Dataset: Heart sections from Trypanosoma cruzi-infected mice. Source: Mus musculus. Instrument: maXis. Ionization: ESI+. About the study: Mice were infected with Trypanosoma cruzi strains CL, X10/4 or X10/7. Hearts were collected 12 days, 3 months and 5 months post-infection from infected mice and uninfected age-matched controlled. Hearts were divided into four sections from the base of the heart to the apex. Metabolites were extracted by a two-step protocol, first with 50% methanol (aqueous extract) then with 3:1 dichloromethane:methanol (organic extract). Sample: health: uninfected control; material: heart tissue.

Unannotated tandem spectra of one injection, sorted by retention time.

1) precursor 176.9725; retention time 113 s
90.9496 [151], 91.0544 [132], 92.0130 [69], 100.0306 [69], 120.9822 [76], 130.0650 [999], 131.0200 [81], 131.0714 [120], 138.9943 [76], 153.0148 [151], 153.9547 [122], 158.0613 [405], 159.0734 [74], 161.0186 [72]

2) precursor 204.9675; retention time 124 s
83.9744 [188], 105.0705 [155], 108.9563 [249], 116.9626 [145], 118.9973 [141], 123.9625 [136], 136.9556 [155], 142.0653 [211], 143.0768 [192], 144.1356 [113], 146.0604 [999], 159.0909 [347], 188.0685 [230], 192.0157 [202]

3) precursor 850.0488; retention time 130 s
92.0314 [57], 245.9366 [108], 246.9211 [104], 250.9150 [74], 299.9299 [166], 317.9406 [108], 319.9287 [78], 429.9571 [81], 431.9584 [62], 655.9812 [82], 675.9761 [155], 808.0015 [999], 809.0104 [146], 809.9977 [54]

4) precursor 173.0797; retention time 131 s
84.9601 [999], 89.9403 [138], 90.9484 [97], 91.0549 [150], 102.9703 [133], 109.1016 [178], 111.9980 [105], 114.0681 [105], 118.9625 [121], 126.9720 [109], 138.9915 [311]

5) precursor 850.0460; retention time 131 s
155.9818 [56], 234.9706 [67], 236.9583 [73], 244.9309 [65], 245.9388 [140], 319.9349 [121], 339.9354 [55], 431.9489 [52], 451.9492 [127], 543.9651 [91], 563.9727 [106], 675.9782 [88], 807.9992 [999], 809.0001 [156]

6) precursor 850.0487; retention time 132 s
175.9884 [117], 212.9171 [68], 245.9393 [228], 247.9321 [80], 248.9143 [66], 254.9717 [108], 299.9263 [83], 391.9442 [66], 431.9462 [68], 543.9648 [127], 675.9760 [155], 676.9854 [72], 807.9994 [999], 809.0048 [159]

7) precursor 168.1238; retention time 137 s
84.9597 [999], 93.0210 [115], 97.1121 [53], 122.0641 [74], 138.9957 [127]

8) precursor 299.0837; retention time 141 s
94.0411 [62], 119.0381 [110], 123.0539 [43], 136.0627 [999], 137.0464 [159]

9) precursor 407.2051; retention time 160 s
79.0535 [583], 91.0547 [999], 93.0691 [316], 95.0490 [361], 95.0853 [188], 107.0508 [270], 117.0701 [249], 120.0870 [219], 121.0633 [267], 123.0565 [261], 132.0816 [197], 145.0661 [182], 184.0735 [155], 199.0744 [167]

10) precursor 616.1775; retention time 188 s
184.0750 [62], 483.1243 [146], 484.1321 [67], 496.1537 [81], 497.1433 [410], 498.1495 [999], 499.1521 [285], 500.1591 [52], 555.1694 [71], 557.1631 [673], 558.1650 [212], 559.1746 [42], 614.1768 [40], 616.1779 [604]

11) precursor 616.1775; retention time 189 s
483.1267 [138], 484.1306 [54], 496.1537 [65], 497.1436 [402], 498.1510 [999], 499.1534 [273], 555.1683 [53], 557.1649 [593], 558.1674 [210], 616.1785 [525]

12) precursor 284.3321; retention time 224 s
79.0527 [114], 101.0631 [81], 108.9667 [97], 117.0707 [116], 141.9932 [103], 143.0898 [119], 149.0985 [114], 164.9928 [89], 171.0789 [103], 174.9909 [141], 191.8788 [73], 210.8980 [76], 226.9839 [89], 284.3331 [999]

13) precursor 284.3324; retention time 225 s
111.1174 [166], 142.9760 [136], 143.0144 [157], 176.9864 [179], 184.0654 [94], 210.8977 [102], 220.9636 [102], 228.8911 [132], 246.2338 [162], 270.9752 [111], 284.3312 [999]

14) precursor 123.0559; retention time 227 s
79.0517 [101], 80.0499 [972], 86.0047 [40], 96.0467 [320], 106.0288 [64], 123.0572 [999]

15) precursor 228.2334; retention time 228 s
81.0680 [70], 86.0609 [152], 102.0952 [152], 121.0760 [103], 126.9681 [119], 133.0995 [144], 136.9509 [103], 185.0983 [152], 192.1131 [49], 228.2356 [999]

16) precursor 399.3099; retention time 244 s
91.0542 [133], 95.0843 [192], 98.0910 [133], 141.0572 [141], 149.0006 [226], 194.9944 [144], 211.1550 [174], 212.9309 [133], 228.9407 [133], 247.2104 [133], 278.0248 [181], 287.2088 [144], 314.2778 [130], 399.3071 [999]

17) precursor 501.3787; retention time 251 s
85.0269 [87], 86.0939 [57], 98.9833 [118], 116.9614 [113], 160.9291 [58], 161.0201 [57], 163.1088 [60], 164.0452 [81], 184.0733 [182], 223.1375 [69], 254.1122 [61], 291.0697 [57], 344.9890 [67], 501.3770 [999]

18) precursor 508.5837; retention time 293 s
85.0995 [82], 95.0487 [60], 95.0846 [57], 97.0674 [36], 98.9829 [96], 124.9996 [43], 133.0655 [35], 192.0073 [39], 217.9719 [41], 257.3135 [48], 318.7206 [50], 339.2960 [115], 444.2293 [38], 508.5847 [999]

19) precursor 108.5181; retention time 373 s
74.9371 [100], 79.9404 [97], 92.9488 [93], 97.0129 [218], 106.0144 [999], 107.0131 [266]

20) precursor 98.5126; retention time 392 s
87.0053 [298], 88.0036 [211], 90.9487 [261], 96.0105 [999]

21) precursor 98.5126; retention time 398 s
87.0053 [619], 89.9686 [119], 90.9473 [149], 96.0098 [999]

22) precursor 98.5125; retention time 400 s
84.0037 [269], 87.0049 [481], 90.9489 [246], 95.0236 [112], 96.0094 [999]

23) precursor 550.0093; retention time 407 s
74.9311 [128], 90.9449 [335], 95.0598 [122], 108.9596 [274], 115.9602 [355], 133.9726 [999], 136.0637 [120], 151.9817 [152], 245.9338 [146], 247.9327 [361], 248.9191 [135], 264.9323 [139], 319.9323 [137], 321.9294 [233]
